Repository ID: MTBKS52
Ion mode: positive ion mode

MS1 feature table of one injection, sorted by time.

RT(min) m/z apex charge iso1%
14.61 609.615 1.4e1 - -
14.61 689.652 1.0e1 - -
14.63 635.672 1.8e1 - -
14.65 550.535 4.8e1 - -
14.65 145.957 3.4e1 - -
14.66 112.514 3.3e1 - -
14.66 512.513 2.9e1 - -
14.66 469.459 1.2e1 - -
14.67 143.962 6.2e1 - -
14.67 140.996 5.5e1 - -
14.68 113.018 3.8e1 - -
14.68 650.649 3.3e1 - -
14.69 590.553 5.1e1 - -
14.69 183.971 2.4e1 - -
14.69 115.961 1.3e1 - -
14.70 110.018 4.5e1 - -
14.70 527.531 9.5e0 - -
14.71 522.510 5.3e1 - -
14.71 142.991 2.8e1 - -
14.71 591.542 2.1e1 - -
14.72 604.586 4.9e1 - -
14.72 540.546 4.7e1 - -
14.72 100.017 2.2e1 - -
14.73 141.965 6.0e1 - -
14.73 468.457 4.2e1 - -
14.73 196.001 1.6e1 - -
14.74 186.981 7.3e1 - -
14.74 731.442 4.2e1 - -
14.74 572.501 3.1e1 - -
14.75 143.964 7.9e1 - -
14.75 510.496 6.9e1 - -
14.75 506.481 6.8e1 - -
14.75 144.982 2.3e1 - -
14.75 413.282 1.8e1 - -
14.75 145.949 1.8e1 - -
14.75 668.651 1.3e1 - -
14.76 452.422 2.5e1 - -
14.76 571.465 1.2e1 - -
14.77 139.990 7.6e1 - -
14.78 186.987 8.9e1 - -
14.78 629.539 9.1e0 - -
14.79 548.524 5.3e1 - -
14.79 664.676 3.0e1 - -
14.79 682.654 1.5e1 - -
14.80 731.448 4.8e1 - -
14.81 480.457 5.7e1 - -
14.81 600.548 2.7e1 - -
14.81 282.294 2.4e1 - -
14.81 517.428 7.7e0 - -
14.81 660.621 2.9e1 - -
14.82 112.519 5.6e1 - -
14.82 154.980 2.7e1 - -
14.83 698.691 1.3e1 - -
14.83 688.752 1.0e1 - -
14.84 520.487 8.0e1 - -
14.84 579.559 3.4e1 - -
14.84 490.455 2.5e1 - -
14.84 704.663 1.4e1 - -
14.85 651.628 1.7e1 - -
14.86 506.475 6.7e1 - -
14.86 636.648 5.1e1 - -
14.86 490.441 3.3e1 - -
14.87 113.015 4.9e1 - -
14.87 617.577 2.2e1 - -
14.87 538.535 7.2e1 - -
14.87 140.996 6.2e1 - -
14.87 141.993 3.2e1 - -
14.87 455.418 1.2e1 - -
14.88 604.578 5.4e1 - -
14.89 620.625 6.0e1 - -
14.89 524.492 5.4e1 - -
14.89 478.416 3.2e1 - -
14.89 413.282 1.7e1 - -
14.89 692.571 1.4e1 - -
14.89 158.957 1.3e1 - -
14.90 578.573 7.6e1 - -
14.91 143.964 8.3e1 - -
14.92 606.595 6.7e1 - -
14.92 554.576 6.2e1 - -
14.92 114.020 2.2e1 - -
14.92 599.495 1.3e1 - -
14.92 594.596 6.9e1 - -
14.92 632.575 3.6e1 - -
14.93 518.481 4.7e1 - -
14.93 100.012 3.6e1 - -
14.93 692.713 2.6e1 - -
14.93 183.969 2.6e1 - -
14.93 695.626 1.2e1 - -
14.94 562.531 7.2e1 - -
14.94 590.575 7.0e1 - -
14.94 506.482 6.5e1 - -
14.94 498.504 4.5e1 - -
14.95 558.501 4.4e1 - -
14.95 413.308 1.5e1 - -
14.97 618.593 5.5e1 - -
14.97 660.621 3.4e1 - -
14.98 524.526 9.0e1 - -
14.98 608.604 6.7e1 - -
14.98 284.913 5.4e1 - -
14.98 145.959 4.5e1 - -
14.98 484.495 4.3e1 - -
14.98 589.519 1.7e1 - -
14.99 143.960 9.5e1 - -
14.99 478.445 3.9e1 - -
15.00 510.507 9.5e1 - -
15.00 534.508 8.9e1 1 51
15.00 612.563 3.0e1 - -
15.00 779.549 3.0e1 - -
15.00 557.567 2.5e1 - -
15.00 113.962 2.3e1 - -
15.00 101.007 1.6e1 - -
15.01 633.596 3.0e1 - -
15.02 508.497 8.9e1 - -
15.02 594.585 6.9e1 - -
15.02 652.669 3.0e1 - -
15.03 523.508 4.5e1 - -
15.03 188.979 2.1e1 - -
15.03 498.495 6.7e1 - -
15.03 575.537 3.8e1 - -
15.03 626.535 1.8e1 - -
15.04 493.465 2.9e1 - -
15.04 146.976 2.9e1 - -
15.05 606.581 7.0e1 - -
15.05 636.657 5.8e1 - -
15.05 243.888 5.3e1 - -
15.06 110.022 9.2e1 - -
15.06 113.967 2.4e1 - -
15.06 110.524 1.7e1 - -
15.07 111.283 2.1e1 - -
15.07 457.334 2.0e1 - -
15.08 506.472 7.4e1 - -
15.08 484.487 5.3e1 - -
15.09 572.505 4.9e1 - -
15.09 109.523 1.5e1 - -
15.09 518.480 5.9e1 - -
15.09 558.509 4.3e1 - -
15.09 533.494 3.5e1 - -
15.09 490.439 2.5e1 - -
15.09 715.686 1.8e1 - -
15.09 110.516 1.7e1 - -
15.10 582.576 7.3e1 - -
15.10 686.662 3.7e1 - -
15.10 158.962 3.2e1 - -
15.11 560.526 8.2e1 - -
15.11 597.613 3.8e1 - -
15.12 496.490 8.1e1 - -
15.12 624.637 6.0e1 - -
15.13 101.012 3.7e1 - -
15.13 694.706 2.7e1 - -
15.13 587.574 2.3e1 - -
15.14 580.582 9.3e1 - -
15.14 644.603 5.5e1 1 57
15.14 142.992 4.7e1 - -
15.14 454.438 2.8e1 - -
15.14 369.318 2.5e1 - -
15.14 101.073 9.5e1 - -
15.14 482.474 7.4e1 - -
15.14 632.618 6.9e1 - -
15.16 589.531 3.7e1 - -
15.16 458.474 2.1e1 - -
15.16 102.510 1.1e1 - -
15.17 526.532 9.5e1 - -
15.17 144.985 7.5e1 - -
15.18 646.632 8.0e1 - -
15.18 625.647 3.5e1 - -
15.18 684.645 3.4e1 - -
15.19 540.555 8.7e1 - -
15.19 653.641 2.3e1 - -
15.20 484.466 3.9e1 - -
15.20 115.965 2.3e1 - -
15.20 588.548 9.4e1 - -
15.20 648.635 7.7e1 - -
15.20 102.091 1.7e1 - -
15.21 114.018 3.4e1 - -
15.21 752.468 3.1e1 - -
15.22 523.507 5.1e1 - -
15.23 494.476 7.1e1 - -
15.23 652.672 4.3e1 - -
15.23 528.583 2.7e1 - -
15.24 100.014 6.1e1 - -
15.24 688.668 4.5e1 - -
15.24 113.969 2.6e1 - -
15.25 142.981 3.4e1 - -
15.25 111.280 1.8e1 - -
15.25 532.495 7.4e1 - -
15.25 521.487 4.5e1 - -
15.27 560.517 9.3e1 - -
15.27 604.577 8.4e1 - -
15.27 511.514 4.9e1 - -
15.28 582.587 8.1e1 - -
15.28 243.893 4.5e1 - -
15.29 602.573 9.0e1 - -
15.29 645.617 3.3e1 - -
15.29 673.430 1.2e1 - -
15.30 144.988 8.8e1 - -
15.30 572.524 6.7e1 - -
15.30 581.580 5.7e1 - -
15.30 676.674 5.6e1 - -
15.30 545.470 2.9e1 - -
15.30 467.438 2.0e1 - -
